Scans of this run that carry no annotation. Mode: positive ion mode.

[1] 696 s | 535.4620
strong (>30%): 283.1757 532.4913 533.4892 535.4553
medium (5-30%): 105.0688 133.0877 177.1109 246.2202 253.2901 255.1754 468.4591 532.3958 532.5468 533.4030

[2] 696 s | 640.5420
strong (>30%): 225.0747 251.1369 269.1530 381.2775 423.2810 424.2849 577.4616 578.4616 579.4799 582.4475 623.5078 638.4846 638.5401 640.5464

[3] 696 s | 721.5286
strong (>30%): 721.5213
medium (5-30%): 145.1074 307.2046 343.2012 379.2221 575.4060 663.5016 703.5084 704.5005 717.5762 718.5370 718.5800 719.4799 719.5599

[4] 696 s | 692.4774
strong (>30%): 692.4706
medium (5-30%): 146.1153 211.0652 228.0875 238.1509 284.1507 408.1976 520.3311 580.3337 632.4449 658.5323 689.5115 690.4631 690.5137

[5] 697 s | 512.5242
strong (>30%): 510.5026 512.5193
medium (5-30%): 442.4416
weak (<5%): 288.2738 440.4232 441.4288 443.4438 492.4389 498.4319 509.3890 509.4834 510.3582 510.6037 510.7231

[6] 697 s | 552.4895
strong (>30%): 535.4576 536.4601 552.4822
medium (5-30%): 133.0870 177.1090 221.0371 283.1754 341.3420 537.4598 549.4407 549.5211 550.3910 550.5218 550.6331

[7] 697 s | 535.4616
strong (>30%): 283.1749 532.4870 533.4883 535.4576
medium (5-30%): 105.0718 133.0853 177.1120 253.2883 261.2373 311.2925 341.3395 468.4580 508.4405 533.4012

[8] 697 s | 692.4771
strong (>30%): 692.4710
medium (5-30%): 182.0812 211.0601 228.0840 238.1445 263.0953 340.2168 368.2785 499.3556 520.3213 632.4501 689.5099 690.4960 690.5237

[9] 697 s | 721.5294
strong (>30%): 721.5220
medium (5-30%): 121.0993 146.1200 509.2660 512.4395 646.4373 663.4856 685.5091 686.4983 703.5148 704.5226 705.5097 719.4785 719.5426

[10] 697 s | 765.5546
strong (>30%): 763.4593 765.5497
medium (5-30%): 184.0717 265.1095 277.1109 283.1166 347.1667 643.4164 703.4357 761.5084 761.5787 762.4987 762.5887 763.5845

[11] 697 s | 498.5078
strong (>30%): 496.4905 498.5039
medium (5-30%): 105.0679 236.2402 412.9627 426.4061 428.4246 430.4372 431.4377 462.4547 480.4437 482.4431 495.3961 496.3977

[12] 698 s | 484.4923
strong (>30%): 484.4870
medium (5-30%): 148.1076 149.0579 199.1261 213.0790 358.3528 414.4063 415.4117 416.4198 481.4555 481.8549 482.2689 482.3571 482.4722

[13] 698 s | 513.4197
strong (>30%): 513.4135
medium (5-30%): 510.5038 511.5067
weak (<5%): 440.4256 441.4287 442.4413 443.4437 511.3592

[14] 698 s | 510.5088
strong (>30%): 510.5031
medium (5-30%): 239.1507 440.4220 442.4395 443.4417 491.4270 492.4357 508.4852
weak (<5%): 133.0851 489.3770 495.4282 507.3911 507.4712 508.3713

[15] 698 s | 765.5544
strong (>30%): 765.5492
medium (5-30%): 265.1114 284.1166 763.4622 763.5611
weak (<5%): 194.9996 247.0949 264.0927 266.1080 283.1174 593.3222 761.4882 762.6315 763.6102

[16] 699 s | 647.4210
strong (>30%): 645.4862 647.4141
medium (5-30%): 235.1315 262.2514 263.1263 280.2134 281.1400 306.1234 588.3971 630.6165 631.6164 633.4585 644.4335 644.4858

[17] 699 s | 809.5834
strong (>30%): 809.5728
medium (5-30%): 184.0710 363.1985 805.5950 806.5221 806.6451 807.5328
weak (<5%): 133.0842 369.7634 379.8160 497.8229 805.5052 806.4654 807.6747

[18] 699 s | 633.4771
strong (>30%): 577.4581 633.4684
medium (5-30%): 223.1429 251.1431 269.1499 311.1548 353.2068 381.2748 423.2869 520.2831 578.4579 616.5121 630.5247 631.4387

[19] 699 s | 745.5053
strong (>30%): 685.4781 745.4965
medium (5-30%): 184.0762 295.1653 379.2212 407.2874 491.3414 529.3572 551.3696 564.4725 634.4006 663.4988 686.4760 743.5045

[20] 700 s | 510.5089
strong (>30%): 491.4290 510.5018
medium (5-30%): 239.1501 440.4246 441.4311 442.4359 492.4342 507.4714 508.4666
weak (<5%): 109.1013 133.0875 177.1116 379.8080 493.4358

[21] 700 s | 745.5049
strong (>30%): 745.4959
medium (5-30%): 249.1584 277.1548 295.1629 379.2202 380.2246 491.3431 492.3504 563.4636 564.4634 685.4771 686.4777 742.4846 743.5048

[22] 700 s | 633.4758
strong (>30%): 633.4685
medium (5-30%): 206.1179 223.1465 234.1140 269.1477 353.2053 381.2745 423.2801 507.3351 577.4567 630.5397 630.5806 631.4465 631.5912

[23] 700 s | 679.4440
strong (>30%): 677.4221 677.4957
medium (5-30%): 221.0798 233.0801 237.0777 261.0757 279.0867 297.0969 323.0937 405.1260 505.2734 617.4056 676.6048 679.4360

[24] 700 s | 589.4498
strong (>30%): 589.4445
medium (5-30%): 105.0747 106.0772 311.2640 546.8716 553.4863 570.4849 574.3745 574.4373 586.5345 587.4149 587.4412 587.5334 587.6160

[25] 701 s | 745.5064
strong (>30%): 745.4954
medium (5-30%): 141.1243 184.0729 277.1520 325.2377 379.2220 551.3705 563.4689 663.4899 685.4741 686.4758 741.4853 742.4923 743.4920

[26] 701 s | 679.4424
strong (>30%): 677.4238 677.4965 679.4388
medium (5-30%): 207.1024 221.0815 233.0807 239.0893 251.0928 279.0861 280.0876 505.2764 506.2777 617.4053 677.5935

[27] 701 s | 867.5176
strong (>30%): 867.5080
medium (5-30%): 295.1569 309.1677 493.2771 581.3226 595.3525 766.4429 792.5904 863.6597 864.5118 864.7054 865.5712 865.6179 865.7274

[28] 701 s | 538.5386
strong (>30%): 536.5162 538.5335
medium (5-30%): 117.0927 133.1002 163.0743 171.1163 229.1592 468.4609 518.4285 519.4185 523.4243 535.5084 536.4290 536.5915

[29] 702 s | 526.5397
strong (>30%): 524.5150 526.5336
medium (5-30%): 430.3047 456.4561 457.4569 492.4415 505.4036 506.4013 508.3956 523.5019 523.8475 524.3550 524.4125
weak (<5%): 507.4167

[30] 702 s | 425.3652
strong (>30%): 425.3600
weak (<5%): 46.9985 116.1051 143.1183 159.0891 168.1033 192.9142 200.1996 311.2241 364.3268 403.2043 422.3373 423.2943 423.3369

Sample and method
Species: Cyanobacteria
Instrument: maXis
Preparation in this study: Crude extracts of field-collected cyanobacteria analysed by LC-MS/MS on a Bruker maXis instrument.
Material: field-collected marine cyanobacteria crude extract
Method: maXis LC-MS/MS
Study: Marine Cyanobacteria of Panamanian and Red Sea Origin
